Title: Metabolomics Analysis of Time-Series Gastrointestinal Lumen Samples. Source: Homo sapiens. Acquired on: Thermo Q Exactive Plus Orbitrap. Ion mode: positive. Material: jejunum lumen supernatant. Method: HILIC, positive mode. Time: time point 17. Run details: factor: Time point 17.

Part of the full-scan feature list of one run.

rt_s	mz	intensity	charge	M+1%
85	61.0475	3.9e5	-	-
85	487.3751	3.8e5	-	-
85	163.1484	3.8e5	-	-
85	181.1592	3.4e5	-	-
85	227.1645	2.5e5	-	-
85	209.1543	2.3e5	-	-
85	72.3106	2.1e5	-	-
85	173.1329	2.0e5	-	-
85	114.0916	8.5e5	-	-
85	137.0713	2.8e5	-	-
86	198.0588	1.1e6	-	-
86	370.0962	4.6e5	1	25
86	124.0872	4.3e5	-	-
86	278.0158	3.1e5	-	-
86	295.0424	2.6e5	-	-
86	72.0809	2.1e5	-	-
86	368.1316	2.1e5	-	-
86	74.0602	3.6e5	-	-
87	102.1279	1.3e6	-	-
87	61.0399	4.7e5	-	-
88	438.3586	1.4e6	1	25
88	252.1576	1.1e6	-	-
88	466.3900	5.7e5	1	34
88	184.1700	4.5e5	-	-
88	166.1594	3.5e5	-	-
88	385.3106	2.6e5	-	-
88	198.1770	2.1e5	-	-
90	299.0678	2.7e5	-	-
90	321.1452	2.0e5	-	-
90	277.0859	1.5e6	-	-
90	322.1436	1.2e6	1	13
90	254.0098	1.0e6	-	-
90	110.0602	4.3e5	-	-
90	319.1294	2.5e5	-	-
90	170.1542	4.3e5	-	-
90	281.1752	3.0e5	-	-
91	593.3344	2.5e6	1	37
91	453.3694	1.5e6	-	-
91	243.2072	1.3e6	-	-
91	289.1189	1.2e6	1	19
91	465.3041	1.1e6	-	-
91	195.1135	5.8e5	-	-
91	214.0309	4.7e5	-	-
91	497.3483	4.4e5	1	27
91	518.3521	3.4e5	-	-
91	209.1388	3.2e5	-	-
91	479.3375	2.8e5	-	-
91	223.1696	2.4e5	-	-
91	542.4068	2.2e5	-	-
91	510.3435	2.1e5	-	-
91	599.2868	2.0e5	-	-
91	202.1442	1.9e6	-	-
91	247.2022	1.4e6	-	-
91	595.3503	1.4e6	1	41
91	439.3540	7.6e5	-	-
91	162.0552	6.1e5	-	-
91	258.1708	3.8e5	-	-
91	398.2909	3.6e5	-	-
91	349.1403	3.0e5	-	-
91	285.1240	2.3e5	-	-
91	156.1387	2.3e5	-	-
91	495.3324	2.0e5	-	-
92	229.1552	5.2e5	-	-
92	425.3383	4.3e5	-	-
92	303.2285	3.2e5	-	-
92	144.1022	2.1e6	-	-
92	142.1230	1.6e6	-	-
92	126.0916	4.9e5	-	-
92	153.0913	4.5e5	-	-
92	152.1073	4.4e5	-	-
92	107.0857	4.3e5	-	-
92	214.1502	4.3e5	-	-
92	125.0964	3.9e5	-	-
92	255.2073	3.3e5	-	-
92	229.1917	3.1e5	-	-
92	96.0446	2.9e5	-	-
92	411.3223	2.3e5	-	-
92	301.1190	2.1e5	-	-
93	102.1279	1.5e6	1	9
93	210.1105	1.3e6	-	-
93	88.1122	9.8e5	-	-
93	214.0344	5.5e5	1	6
93	299.1396	3.1e5	-	-
93	77.0388	1.5e6	-	-
93	60.0447	9.9e5	-	-
93	95.0493	4.1e5	-	-
93	333.1453	3.1e5	-	-
93	116.1436	2.5e5	-	-
94	61.0399	5.8e5	-	-
94	214.1469	5.8e5	-	-
94	245.0886	3.8e5	-	-
94	397.3069	3.3e5	1	26
95	86.0602	3.7e5	-	-
95	97.0398	2.6e5	-	-
95	60.0447	1.3e6	1	6
96	77.0387	1.6e6	-	-
96	214.0319	5.8e5	-	-
98	74.0966	2.2e6	-	-
98	162.1128	3.3e5	-	-
98	88.1122	9.5e5	-	-
